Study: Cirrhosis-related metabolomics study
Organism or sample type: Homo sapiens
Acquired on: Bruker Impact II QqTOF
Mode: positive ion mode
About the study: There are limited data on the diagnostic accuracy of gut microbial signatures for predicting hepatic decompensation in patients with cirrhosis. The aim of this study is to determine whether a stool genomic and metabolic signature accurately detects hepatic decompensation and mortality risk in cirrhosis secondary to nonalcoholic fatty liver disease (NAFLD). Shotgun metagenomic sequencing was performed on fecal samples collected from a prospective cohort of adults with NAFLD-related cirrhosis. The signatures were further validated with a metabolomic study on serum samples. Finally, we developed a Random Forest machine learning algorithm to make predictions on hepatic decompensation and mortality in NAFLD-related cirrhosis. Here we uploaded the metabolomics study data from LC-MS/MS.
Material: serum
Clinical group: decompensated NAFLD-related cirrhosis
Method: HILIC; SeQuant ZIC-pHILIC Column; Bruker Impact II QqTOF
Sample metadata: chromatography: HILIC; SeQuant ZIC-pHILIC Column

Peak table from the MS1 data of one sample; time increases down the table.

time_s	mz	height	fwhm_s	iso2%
280	167.034	8.1e2	67	-
280	223.097	7.4e2	17	-
280	212.094	7.3e2	29	-
283	314.181	2.4e3	20	-
283	466.317	1.4e3	32	-
283	297.153	1.3e3	17	-
283	223.169	1.2e3	32	-
283	643.157	1.0e3	32	-
283	130.086	1.0e3	26	-
283	771.541	7.4e2	20	-
283	713.496	6.9e2	20	-
283	185.118	6.8e2	23	-
283	431.227	6.1e2	20	-
286	286.059	9.8e2	15	-
286	471.179	8.0e2	23	-
286	238.107	7.7e2	12	-
286	585.264	7.6e2	35	-
286	777.706	6.1e2	20	-
286	697.156	5.6e2	20	-
289	726.161	2.8e3	29	58
289	121.065	2.7e3	20	-
289	149.060	2.7e3	20	-
289	415.212	1.2e3	38	-
289	286.164	1.1e3	44	-
289	774.742	9.4e2	29	-
289	760.319	9.0e2	15	-
289	644.160	8.5e2	26	-
289	144.102	7.4e2	32	-
289	696.395	6.8e2	15	-
289	119.049	6.1e2	12	-
289	233.118	5.8e2	20	-
289	645.159	5.7e2	15	-
289	165.091	5.4e2	26	-
292	649.251	2.8e3	38	-
292	139.076	2.0e3	26	-
292	189.112	1.7e3	41	-
292	483.343	1.4e3	32	-
292	757.712	9.3e2	26	-
292	143.071	9.0e2	26	-
292	114.091	8.9e2	23	-
292	518.333	7.6e2	26	-
292	421.205	7.1e2	18	-
295	245.139	2.6e3	29	-
295	131.050	2.1e3	15	-
295	227.128	1.8e3	41	-
295	251.128	1.3e3	38	-
295	144.067	1.2e3	23	-
295	642.154	1.2e3	38	-
295	135.081	9.5e2	26	-
295	675.471	9.0e2	35	-
295	736.909	8.9e2	32	-
295	175.097	6.9e2	23	-
295	156.103	6.7e2	26	-
295	804.154	6.1e2	26	-
295	433.243	5.4e2	23	-
298	223.118	2.6e3	17	-
298	146.062	1.5e3	26	-
298	269.139	1.4e3	26	-
298	517.331	1.2e3	23	-
298	541.110	8.0e2	21	-
298	261.145	8.0e2	15	-
298	255.087	7.0e2	23	-
298	675.308	5.4e2	17	-
301	142.087	2.8e3	21	-
301	192.069	2.4e3	18	-
301	449.337	1.8e3	18	-
301	539.111	1.2e3	35	-
301	137.060	1.2e3	18	-
301	601.265	1.0e3	26	-
301	246.207	7.5e2	47	-
301	581.239	7.5e2	23	-
301	728.683	7.4e2	18	-
301	752.517	6.3e2	29	-
304	135.045	2.2e3	18	-
304	178.000	2.2e3	24	-
304	137.097	1.9e3	29	-
304	191.164	1.9e3	68	-
304	526.265	1.7e3	26	-
304	719.328	1.1e3	32	-
304	179.071	1.0e3	23	-
304	210.076	9.5e2	29	-
304	432.239	8.0e2	18	-
304	155.071	6.6e2	29	-
307	301.118	2.5e3	53	-
307	191.128	2.2e3	26	-
307	996.615	1.9e3	15	-
307	221.081	1.8e3	18	-
307	720.479	1.7e3	24	-
307	979.588	1.6e3	18	-
307	135.056	1.5e3	12	-
307	757.524	1.4e3	47	-
307	207.102	1.4e3	29	-
307	700.311	1.2e3	29	-
307	692.482	1.2e3	21	-
307	163.076	7.6e2	23	-
310	162.076	2.9e3	21	-
310	242.033	2.9e3	23	-
310	270.154	2.3e3	15	-
310	151.096	1.1e3	21	-
310	583.254	1.1e3	38	-
